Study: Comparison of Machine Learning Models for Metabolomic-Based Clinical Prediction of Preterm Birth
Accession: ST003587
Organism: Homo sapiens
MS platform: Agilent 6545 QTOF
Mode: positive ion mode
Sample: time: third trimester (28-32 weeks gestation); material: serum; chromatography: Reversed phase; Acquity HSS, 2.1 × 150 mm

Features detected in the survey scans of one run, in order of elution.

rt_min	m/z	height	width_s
8.00	183.175	5.7e2	3
8.01	277.141	1.5e3	6
8.02	251.162	6.1e2	7
8.02	273.146	5.6e2	7
8.02	425.260	1.2e3	12
8.02	255.158	5.5e2	5
8.03	422.783	4.9e2	9
8.04	385.137	1.2e3	4
8.04	199.169	5.6e2	14
8.05	247.130	2.2e3	4
8.05	225.148	1.1e3	4
8.06	81.520	7.7e2	8
8.06	249.146	3.0e3	10
8.06	223.130	1.2e3	5
8.07	275.184	5.9e2	3
8.08	261.109	1.1e3	4
8.08	403.249	9.1e2	1
8.08	332.182	5.0e2	4
8.09	209.153	1.2e3	5
8.09	695.453	4.8e2	13
8.10	307.187	2.4e3	4
8.11	212.088	6.9e2	4
8.11	178.123	6.0e2	5
8.11	461.271	5.0e2	5
8.11	403.252	7.0e2	4
8.12	417.244	6.9e2	7
8.12	402.248	5.6e2	4
8.14	265.104	9.9e2	5
8.14	330.166	4.9e2	6
8.14	225.128	4.8e2	6
8.14	425.213	8.0e2	6
8.16	305.172	8.1e2	6
8.17	369.224	2.7e3	4
8.17	84.959	1.5e3	132
8.17	307.151	4.9e2	15
8.18	299.182	2.1e3	4
8.19	257.070	4.8e2	4
8.20	472.302	1.8e3	4
8.20	450.320	1.1e3	3
8.20	414.299	1.1e3	4
8.20	432.310	9.7e2	3
8.20	285.065	8.4e2	4
8.20	373.218	6.4e2	4
8.20	302.305	2.5e3	4
8.20	305.208	8.4e2	5
8.20	265.147	6.4e2	3
8.20	630.386	6.3e2	10
8.21	608.374	9.1e2	10
8.21	606.383	1.4e3	6
8.21	607.396	6.6e2	8
8.21	347.266	6.2e2	3
8.22	564.378	1.9e3	7
8.22	223.167	6.1e2	12
8.22	299.146	2.0e3	3
8.22	608.875	5.9e2	11
8.23	219.135	2.2e3	5
8.23	558.419	1.0e3	7
8.23	183.175	6.7e2	11
8.23	329.315	6.1e2	5
8.24	586.360	1.0e3	10
8.24	213.148	7.8e2	3
8.24	418.252	5.3e2	16
8.24	201.185	5.0e2	11
8.25	405.188	3.2e3	4
8.25	253.140	1.2e3	4
8.25	275.123	6.7e2	3
8.25	583.882	4.9e2	11
8.25	176.142	5.7e2	4
8.26	387.179	3.0e3	3
8.26	155.569	5.1e2	2
8.26	425.135	1.7e3	3
8.26	316.188	8.9e2	4
8.27	404.206	2.2e3	4
8.27	343.208	8.3e2	7
8.28	564.347	1.3e3	10
8.28	542.836	7.9e2	10
8.28	586.861	5.7e2	12
8.28	291.206	8.3e2	3
8.28	269.208	7.0e2	4
8.28	561.869	5.1e2	10
8.30	285.206	1.8e3	3
8.30	259.130	6.1e2	9
8.30	539.856	5.4e2	11
8.30	347.180	4.8e2	4
8.30	303.216	1.3e3	4
8.30	191.599	5.7e2	3
8.31	542.334	1.4e3	11
8.31	253.178	1.3e3	8
8.31	335.182	1.2e3	4
8.32	396.240	5.9e2	13
8.32	520.321	1.3e3	11
8.32	126.075	6.0e2	3
8.33	280.190	8.8e2	5
8.33	374.226	5.6e2	13
8.33	198.185	5.7e2	4
8.34	517.843	6.2e2	11
8.35	498.810	6.2e2	10
8.35	191.106	5.9e2	4
8.35	313.234	5.4e2	3
8.36	637.409	1.2e3	17
8.36	412.319	5.4e2	5
8.36	254.120	2.9e3	4
8.36	235.130	4.8e2	5
8.37	279.193	1.8e3	10
8.37	476.295	1.2e3	10
8.37	681.436	7.5e2	15
8.37	263.161	3.0e3	4
8.37	224.604	2.8e3	3
8.37	453.178	1.4e3	4
8.37	414.287	1.4e3	1
8.37	311.146	1.2e3	7
8.37	473.817	5.3e2	12
8.38	388.200	1.6e3	3
8.38	498.308	1.1e3	11
8.38	255.157	1.1e3	3
8.38	233.590	8.9e2	4
8.38	459.195	8.9e2	4
8.38	449.167	5.2e2	3
8.38	470.168	4.9e2	3
8.38	221.117	2.0e3	3
8.38	175.112	1.3e3	3
8.38	476.186	1.1e3	4
8.38	342.176	8.3e2	2
8.38	208.065	7.9e2	4
8.38	333.167	7.6e2	3
8.38	203.107	6.4e2	3
8.38	495.830	5.4e2	11
8.39	593.385	1.9e3	12
8.39	339.153	1.9e3	4
8.39	232.590	1.5e3	3
8.39	208.099	6.4e2	4
8.39	57.069	5.3e2	4
8.39	309.166	4.8e2	24
8.39	199.094	7.8e2	5
8.39	161.096	5.8e2	4
8.39	476.796	5.6e2	11
8.39	187.586	5.4e2	5
8.40	450.320	3.2e3	3
8.40	472.302	2.6e3	4
8.40	262.143	1.7e3	4
8.40	178.581	1.5e3	4
8.40	315.135	1.4e3	3
8.40	374.163	1.3e3	4
8.40	367.171	1.1e3	4
8.40	432.309	8.2e2	3
8.40	274.273	5.0e2	97
8.41	233.153	1.3e3	4
8.41	463.232	1.1e3	3
8.41	347.182	9.5e2	4
8.41	242.070	6.9e2	3
8.41	594.388	5.6e2	13
8.41	467.166	2.9e3	3
8.41	531.219	2.9e3	3
8.41	307.048	1.8e3	4
8.41	172.052	8.1e2	5
8.41	121.028	6.0e2	4
8.41	93.988	5.6e2	4
8.41	526.262	5.2e2	3
8.41	114.502	5.1e2	4
8.41	454.784	4.8e2	11
8.42	137.523	6.8e2	3
8.42	588.430	5.1e2	14
8.42	294.609	4.8e2	5
8.42	275.161	2.4e3	11
8.42	269.172	1.7e3	4
8.42	159.525	5.6e2	3
8.43	544.404	6.5e2	13
8.43	454.281	9.4e2	12
8.44	379.208	1.2e3	4
8.44	251.127	1.1e3	4
8.44	549.359	2.5e3	12
8.44	209.117	7.4e2	4
8.45	255.099	1.2e3	4
8.46	415.210	4.8e2	3
8.47	500.378	8.7e2	11
8.47	439.229	7.4e2	5
8.48	96.960	8.3e2	62
8.48	505.277	7.8e2	3
8.48	432.268	7.3e2	11
8.48	333.203	3.3e3	3
8.48	445.198	6.8e2	11
8.49	219.175	1.1e3	4
8.49	337.162	4.9e2	5
8.50	237.111	6.3e2	4
8.50	195.101	5.4e2	4
8.51	561.360	1.4e3	8
8.51	489.302	1.3e3	7
8.51	277.104	9.2e2	3
8.52	363.177	2.5e3	4
8.53	231.136	2.6e3	4
8.53	339.177	1.1e3	10
8.53	277.141	1.0e3	4
8.53	387.234	6.2e2	3
8.53	410.255	5.3e2	12
8.54	431.260	5.9e2	3
8.54	284.221	4.8e2	3
8.55	122.096	9.4e2	6
8.55	462.311	8.7e2	10
8.55	121.088	8.1e2	4
8.55	306.206	1.3e3	4
8.56	269.208	1.6e3	4
8.56	475.287	5.9e2	4
8.56	637.896	4.9e2	9
8.57	305.208	3.0e3	8
8.57	491.299	6.4e2	14
8.57	615.883	5.6e2	12
8.57	456.352	7.6e2	10
8.58	519.313	6.2e2	11
8.58	186.185	1.1e3	7
8.58	321.167	6.8e2	5
8.59	415.210	2.7e3	4
8.59	453.167	1.1e3	4
8.59	432.237	8.9e2	4
8.59	473.145	8.5e2	8
8.59	615.381	7.9e2	12
8.59	563.339	5.6e2	6
8.60	451.163	7.1e2	8
8.60	249.146	6.1e2	5
8.61	286.143	1.6e3	4
8.61	347.182	6.2e2	4
8.61	612.903	5.0e2	11
8.62	308.125	2.3e3	4
8.62	101.949	8.2e2	115
8.62	147.031	6.7e2	76
8.62	195.583	4.9e2	3
8.63	593.869	5.2e2	11
8.64	98.984	9.7e2	5
8.64	327.007	1.1e3	6
8.64	307.224	5.4e2	11
8.65	350.987	2.5e3	4
8.65	252.123	6.7e2	4
8.65	571.856	5.7e2	12
8.65	348.989	2.4e3	4
8.65	329.005	9.7e2	6
8.65	289.177	9.3e2	4
8.65	261.145	7.1e2	5
8.66	239.125	1.3e3	3
8.66	373.255	1.1e3	6
8.66	417.224	7.4e2	4
8.67	571.355	9.7e2	12
8.67	469.287	7.0e2	13
8.67	352.984	6.1e2	4
8.68	255.195	9.3e2	6
8.68	269.172	6.7e2	3
8.68	447.273	8.6e2	15
8.68	258.279	7.2e2	6
8.69	345.203	1.4e3	4
8.69	237.184	7.8e2	5
8.69	327.156	6.8e2	5
8.69	271.190	1.3e3	4
8.70	221.151	3.4e3	12
8.70	257.175	1.5e3	4
8.70	184.591	1.3e3	3
8.70	422.783	6.1e2	10
8.70	164.078	7.0e2	3
8.71	200.106	1.2e3	4
8.71	333.202	1.1e3	5
8.71	425.260	9.8e2	14
8.71	403.749	6.8e2	11
8.71	444.796	5.3e2	13
8.73	304.299	7.8e2	4
8.73	425.762	5.5e2	13
8.73	293.136	5.0e2	5
8.74	195.583	2.5e3	4
8.74	664.423	1.1e3	6
8.74	324.216	8.8e2	3
8.74	179.107	6.0e2	4
8.74	216.096	5.5e2	3
8.74	355.148	7.6e2	3
8.74	390.158	5.4e2	4
8.74	358.221	4.8e2	3
8.75	235.166	1.6e3	4
8.75	400.770	6.2e2	13
8.75	403.248	1.2e3	13
8.75	527.328	8.8e2	10
8.76	279.156	5.2e2	18
8.76	379.171	5.2e2	4
8.76	665.436	5.1e2	9
8.77	217.122	4.8e2	6
8.78	622.420	1.3e3	8
8.79	329.229	1.5e3	6
8.79	237.146	1.4e3	4
8.79	739.479	8.5e2	12
8.79	616.461	6.1e2	8
8.79	183.174	5.1e2	4
8.80	376.259	2.4e3	3
8.80	295.153	1.7e3	3
8.80	351.215	1.7e3	4
8.80	313.164	1.4e3	4
8.80	221.116	7.3e2	4
8.80	224.604	6.7e2	3
8.80	297.203	4.9e2	5
8.80	386.253	3.3e3	3
8.80	407.182	1.6e3	4
8.80	369.226	7.9e2	4
8.80	505.316	7.7e2	13
8.80	414.283	5.4e2	4
8.81	468.307	6.2e2	4
8.81	381.234	1.2e3	12
8.81	283.130	5.4e2	3
8.82	163.586	1.5e3	3
8.82	357.203	1.0e3	4
8.82	347.218	6.0e2	4
8.83	453.245	8.1e2	3
8.83	431.261	6.6e2	5
8.84	777.393	2.1e3	3
8.84	695.453	1.6e3	12
8.84	331.141	8.0e2	4
8.84	269.172	5.5e2	5
8.84	254.100	1.3e3	4
8.85	233.587	2.0e3	4
8.85	339.214	1.3e3	3
8.85	795.359	1.2e3	2
8.85	160.562	8.2e2	4
8.85	823.377	7.4e2	3
8.85	404.219	1.5e3	3
8.85	432.250	1.1e3	4
8.85	483.302	6.4e2	14
8.85	181.076	5.7e2	5
8.86	425.148	6.7e2	4
8.88	186.956	1.2e3	132
8.89	274.180	1.3e3	5
8.89	696.456	5.7e2	12
8.90	651.427	2.7e3	11
8.90	646.472	7.9e2	10
8.90	461.288	5.1e2	6
8.90	267.192	8.0e2	4
8.90	564.347	4.8e2	13
8.91	666.414	5.3e2	14
8.91	157.083	7.8e2	28
8.91	449.213	7.3e2	5
8.91	409.215	7.3e2	3
8.92	296.162	2.5e3	5
8.92	363.177	1.9e3	4
8.92	115.962	6.1e2	125
8.92	267.156	4.9e2	6
8.92	325.162	8.7e2	6
8.92	241.119	6.2e2	4
8.92	291.193	5.9e2	17
8.92	351.177	5.3e2	6
8.92	295.112	5.3e2	6
8.93	247.167	3.1e3	5
8.93	276.195	2.3e3	3
8.93	251.197	2.0e3	5
8.93	323.146	1.3e3	5
8.93	319.187	1.2e3	12
8.93	238.111	1.1e3	4
8.93	285.106	8.9e2	3
8.93	297.110	8.0e2	4
8.93	569.328	6.1e2	2
8.94	411.205	1.9e3	3
8.94	281.209	1.2e3	4
8.94	602.446	1.0e3	11
8.94	197.084	7.8e2	3
8.94	501.177	7.2e2	3
8.94	254.083	6.3e2	4
8.94	203.103	5.7e2	3
8.94	90.976	5.5e2	5
8.94	299.081	2.2e3	4
8.94	285.146	1.3e3	3
8.94	497.271	1.2e3	4
8.94	271.086	1.1e3	4
8.94	140.068	7.4e2	5
8.94	244.129	5.8e2	5
8.94	323.182	5.2e2	8
8.95	278.209	1.4e3	6
8.95	341.156	9.2e2	6
8.95	608.404	8.4e2	12
8.95	333.166	7.6e2	3
8.95	405.224	6.8e2	4
8.95	353.193	6.1e2	5
8.95	331.149	4.9e2	4
8.95	70.991	9.5e2	67
8.96	420.258	5.0e2	3
8.96	241.177	3.1e3	4
8.96	303.192	5.6e2	8
8.96	644.402	5.2e2	14
8.96	191.179	5.1e2	9
8.97	330.336	4.8e2	6
8.97	209.190	1.2e3	4
8.97	520.321	1.1e3	13
8.97	395.230	9.0e2	4
8.97	261.145	8.3e2	4
8.97	380.255	8.2e2	8
8.98	354.202	5.1e2	4
8.99	183.081	5.5e2	3
8.99	119.086	3.4e3	4
8.99	494.253	3.1e3	3
8.99	91.054	6.1e2	6
8.99	622.388	5.9e2	12
8.99	458.253	5.2e2	3
9.00	227.083	1.9e3	3
9.00	234.148	1.9e3	3
9.00	514.315	1.9e3	5
9.00	281.138	1.3e3	4
9.00	135.081	1.1e3	5
9.00	107.085	5.9e2	5
9.00	188.144	5.4e2	4
9.00	517.843	5.0e2	16
9.00	846.440	2.4e3	3
